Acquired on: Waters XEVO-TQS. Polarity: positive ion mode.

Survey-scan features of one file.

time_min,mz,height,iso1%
8.96,657.618,3.7e7,-
8.96,595.391,3.7e7,-
8.96,744.621,3.7e7,-
8.96,595.583,3.5e7,-
8.96,595.327,3.4e7,-
8.96,805.630,3.3e7,-
8.99,99.932,5.4e7,-
8.99,672.599,5.3e7,-
8.99,655.890,4.4e7,-
8.99,805.374,4.2e7,-
8.99,820.098,4.1e7,-
8.99,820.674,4.0e7,-
8.99,849.162,4.0e7,-
8.99,849.418,4.0e7,-
8.99,788.217,3.9e7,-
8.99,761.329,3.9e7,-
8.99,820.738,3.8e7,-
8.99,595.519,3.8e7,-
8.99,520.933,3.8e7,-
8.99,584.379,3.7e7,-
8.99,776.118,3.5e7,-
8.99,849.610,3.5e7,-
8.99,469.330,3.3e7,-
9.02,657.042,8.7e7,-
9.02,654.994,8.6e7,-
9.02,655.250,6.6e7,-
9.02,654.610,6.3e7,-
9.02,521.381,5.9e7,-
9.02,99.804,5.6e7,-
9.02,100.060,5.5e7,-
9.02,100.188,5.5e7,-
9.02,543.469,5.4e7,-
9.02,100.124,5.3e7,-
9.02,99.740,5.0e7,-
9.02,744.300,5.0e7,-
9.02,521.189,4.9e7,-
9.02,100.316,4.7e7,-
9.02,744.493,4.4e7,-
9.02,804.798,4.1e7,-
9.02,788.345,4.0e7,-
9.02,761.522,4.0e7,-
9.02,776.246,4.0e7,-
9.02,499.614,3.9e7,-
9.02,849.482,3.7e7,-
9.02,584.443,3.7e7,-
9.02,849.098,3.6e7,-
9.02,788.153,3.6e7,-
9.02,848.842,3.5e7,-
9.02,628.745,3.5e7,-
9.02,804.862,3.5e7,-
9.02,655.506,3.4e7,-
9.02,716.836,3.4e7,-
9.02,732.457,3.4e7,-
9.02,776.566,3.3e7,-
9.02,848.970,3.3e7,-
9.06,657.170,7.6e7,-
9.06,521.318,5.5e7,-
9.06,700.384,5.4e7,-
9.06,543.405,5.3e7,-
9.06,100.252,5.3e7,-
9.06,628.041,5.1e7,-
9.06,543.341,5.0e7,-
9.06,521.253,5.0e7,-
9.06,788.281,4.6e7,-
9.06,551.344,4.2e7,-
9.06,848.778,4.1e7,-
9.06,732.393,4.1e7,-
9.06,776.374,4.1e7,-
9.06,732.329,4.0e7,-
9.06,805.310,4.0e7,-
9.06,543.213,4.0e7,-
9.06,744.557,3.9e7,-
9.06,715.940,3.9e7,-
9.06,499.230,3.8e7,-
9.06,716.772,3.7e7,-
9.06,732.137,3.7e7,-
9.06,849.546,3.6e7,-
9.06,543.021,3.6e7,-
9.06,732.521,3.6e7,-
9.06,469.395,3.4e7,-
9.06,732.265,3.4e7,-
9.06,584.059,3.4e7,-
9.09,657.298,6.9e7,-
9.09,99.996,5.3e7,-
9.09,655.314,5.2e7,-
9.09,627.977,4.5e7,-
9.09,848.010,4.3e7,-
9.09,657.554,4.2e7,-
9.09,499.550,4.2e7,-
9.09,521.766,4.1e7,-
9.09,254.197,4.1e7,-
9.09,849.226,3.8e7,-
9.09,761.201,3.8e7,-
9.09,612.356,3.6e7,-
9.09,788.089,3.5e7,-
9.09,717.156,3.4e7,-
9.09,760.817,3.4e7,-
9.13,521.445,6.1e7,-
9.13,804.030,5.4e7,-
9.13,99.868,5.1e7,-
9.13,99.676,4.6e7,-
9.13,716.708,4.6e7,-
9.13,657.426,4.6e7,-
9.13,573.623,4.3e7,-
9.13,521.125,4.2e7,-
9.13,671.959,4.2e7,-
9.13,776.502,4.2e7,-
9.13,849.354,4.2e7,-
9.13,805.182,4.1e7,-
9.13,700.640,4.1e7,-
9.13,761.265,4.0e7,-
9.13,803.966,3.9e7,-
9.13,99.612,3.9e7,-
9.13,115.878,3.8e7,-
9.13,551.280,3.7e7,-
9.13,805.502,3.6e7,-
9.13,761.457,3.6e7,-
9.13,543.917,3.5e7,-
9.13,521.894,3.4e7,-
9.13,612.484,3.4e7,-
9.13,573.880,3.3e7,-
9.13,700.768,3.1e7,-
9.13,849.674,3.1e7,-
9.16,700.448,5.4e7,-
9.16,700.191,5.2e7,-
9.16,700.319,4.9e7,-
9.16,700.127,4.6e7,-
9.16,700.512,4.6e7,-
9.16,543.597,4.6e7,-
9.16,254.068,4.5e7,-
9.16,254.004,4.5e7,-
9.16,253.940,4.5e7,-
9.16,700.576,4.5e7,-
9.16,543.277,4.4e7,-
9.16,543.661,4.4e7,-
9.16,805.118,4.3e7,-
9.16,253.876,4.2e7,-
9.16,820.162,4.2e7,-
9.16,700.063,4.1e7,-
9.16,499.294,4.1e7,-
9.16,254.132,4.1e7,-
9.16,573.688,4.0e7,-
9.16,761.137,4.0e7,-
9.16,543.725,3.9e7,-
9.16,573.239,3.9e7,-
9.16,805.054,3.8e7,-
9.16,573.111,3.8e7,-
9.16,253.620,3.7e7,-
9.16,573.175,3.7e7,-
9.16,253.684,3.7e7,-
9.16,521.830,3.6e7,-
9.16,832.518,3.5e7,-
9.16,717.093,3.5e7,-
9.16,543.789,3.4e7,-
9.16,700.704,3.4e7,-
9.16,805.566,3.4e7,-
9.16,491.227,3.4e7,-
9.19,521.061,4.9e7,-
9.19,499.422,4.7e7,-
9.19,761.073,4.3e7,-
9.19,499.358,4.3e7,-
9.19,252.340,4.0e7,-
9.19,251.443,3.3e7,-
9.19,832.198,3.0e7,-
9.23,146.233,1.1e8,-
9.23,147.770,7.3e7,-
9.23,147.898,7.2e7,-
9.23,148.090,7.1e7,-
9.23,147.834,7.0e7,-
9.23,148.026,6.9e7,-
9.23,147.962,6.6e7,-
9.23,147.642,6.6e7,-
9.23,147.706,6.4e7,-
9.23,148.154,6.4e7,-
9.23,147.514,5.5e7,-
9.26,172.296,1.0e8,-
9.26,171.464,9.7e7,-
9.26,173.961,7.4e7,-
9.26,173.897,7.4e7,-
9.26,173.769,7.3e7,-
9.26,174.025,7.2e7,-
9.26,174.089,7.1e7,-
9.26,173.705,7.1e7,-
9.26,173.833,6.8e7,-
9.26,174.153,6.7e7,-
9.26,173.641,6.2e7,-
9.26,173.577,6.1e7,-
9.26,172.360,5.9e7,-
9.26,174.217,5.9e7,-
9.26,174.281,5.1e7,-
9.26,699.999,5.1e7,-
9.26,699.935,4.6e7,-
9.26,423.873,4.2e7,-
9.26,423.809,4.0e7,-
9.26,423.617,3.9e7,-
9.26,423.937,3.8e7,-
9.26,423.745,3.7e7,-
9.26,423.553,3.7e7,-
9.26,421.888,3.6e7,-
9.26,421.696,3.6e7,-
9.26,421.824,3.5e7,-
9.26,424.065,3.4e7,-
9.26,423.489,3.4e7,-
9.26,421.568,3.3e7,-
9.26,421.504,3.3e7,-
9.26,421.952,3.3e7,-
9.26,423.425,3.2e7,-
9.26,421.632,3.0e7,-
9.30,699.807,4.8e7,-
9.30,699.615,4.6e7,-
9.30,699.359,4.2e7,-
9.33,265.850,5.6e7,-
9.33,265.722,5.1e7,-
9.33,265.914,4.8e7,-
9.33,265.786,4.8e7,-
9.33,266.042,4.7e7,-
9.33,265.978,4.4e7,-
9.33,267.771,4.3e7,-
9.33,267.835,4.3e7,-
9.33,265.594,4.3e7,-
9.33,268.028,4.2e7,-
9.33,265.658,4.2e7,-
9.33,265.530,4.1e7,-
9.33,266.107,4.0e7,-
9.33,265.466,4.0e7,-
9.33,267.643,3.9e7,-
9.33,267.899,3.8e7,-
9.33,267.707,3.6e7,-
9.33,267.963,3.6e7,-
9.33,267.515,3.5e7,-
9.33,265.402,3.5e7,-
9.33,268.091,3.4e7,-
9.33,267.579,3.3e7,-
9.33,268.156,3.2e7,-
9.33,266.171,3.2e7,-
9.33,267.451,2.9e7,-
9.33,267.387,2.9e7,-
9.36,166.725,1.1e8,-
9.36,166.597,1.0e8,-
9.36,125.612,1.0e8,-
9.36,166.661,1.0e8,-
9.36,126.253,1.0e8,-
9.36,125.548,9.8e7,-
9.36,167.173,9.8e7,-
9.36,167.237,9.7e7,-
9.36,166.533,8.2e7,-
9.36,125.484,7.2e7,-
9.36,182.990,4.7e7,-
9.36,138.933,4.7e7,-
9.36,139.125,4.3e7,-
9.36,139.061,4.2e7,-
9.36,182.478,2.9e7,-
9.36,105.952,1.3e7,-
9.36,105.888,1.3e7,-
9.40,141.878,4.7e7,-
9.40,183.118,4.0e7,-
9.40,141.558,3.9e7,-
9.40,113.765,1.9e7,-
9.40,114.149,1.8e7,-
9.40,114.021,1.8e7,-
9.40,154.942,1.7e7,-
9.40,113.893,1.7e7,-
9.40,113.829,1.5e7,-
9.40,154.814,1.5e7,-
9.40,114.085,1.5e7,-
9.40,113.637,1.4e7,-
9.40,113.573,1.3e7,-
9.40,114.213,1.2e7,-
9.47,233.770,3.4e7,-
9.47,235.819,3.2e7,-
9.47,233.834,3.0e7,-
9.47,235.755,2.8e7,-
9.47,235.563,2.3e7,-
9.47,178.060,5.1e6,-
9.50,235.691,2.6e7,-
9.50,236.011,2.3e7,-
9.50,236.075,2.3e7,-
9.50,236.203,1.9e7,-
9.50,177.803,6.2e6,-
9.50,55.999,3.8e6,-
9.50,177.611,3.6e6,-
9.53,195.221,3.7e6,-
9.53,195.029,3.0e6,-
9.53,134.066,2.2e6,-
9.57,181.902,3.3e6,-
9.57,182.030,3.0e6,-
9.60,122.026,3.7e6,-
9.60,194.389,3.3e6,-
9.60,128.622,2.4e6,-
9.60,182.286,2.1e6,-
9.64,110.243,2.4e6,-
9.64,292.744,1.8e6,-
9.67,131.248,2.3e7,-
9.67,131.376,2.0e7,-
9.67,131.312,2.0e7,-
9.67,112.804,7.7e6,-
9.67,112.868,6.4e6,-
9.67,127.982,5.2e6,-
9.67,151.228,3.9e6,-
9.67,112.612,3.8e6,-
9.67,222.500,2.4e6,-
9.67,70.089,2.2e6,-
9.67,178.764,2.1e6,-
9.70,111.331,1.5e7,-
9.70,111.396,1.1e7,-
9.70,112.100,9.9e6,-
9.70,112.036,9.1e6,-
9.70,112.228,8.9e6,-
9.70,86.612,7.7e6,-
9.70,111.652,7.4e6,-
9.70,112.292,7.2e6,-
9.70,112.164,7.1e6,-
9.70,112.356,5.3e6,-
9.70,111.524,4.6e6,-
9.70,181.710,3.5e6,-
9.70,148.923,2.6e6,-
9.70,122.218,2.2e6,-
9.70,110.115,2.1e6,-
9.74,111.972,8.2e6,-
9.74,85.203,7.0e6,-
9.74,87.316,5.6e6,-
9.74,139.765,2.0e6,-
9.77,292.872,2.7e6,-
9.77,123.755,2.5e6,-
9.77,124.075,2.2e6,-
9.77,97.242,1.9e6,-
9.81,125.933,7.1e6,-
9.84,113.061,5.9e6,-
9.87,87.252,1.0e7,-
9.87,87.188,8.1e6,-
9.87,86.868,7.5e6,-
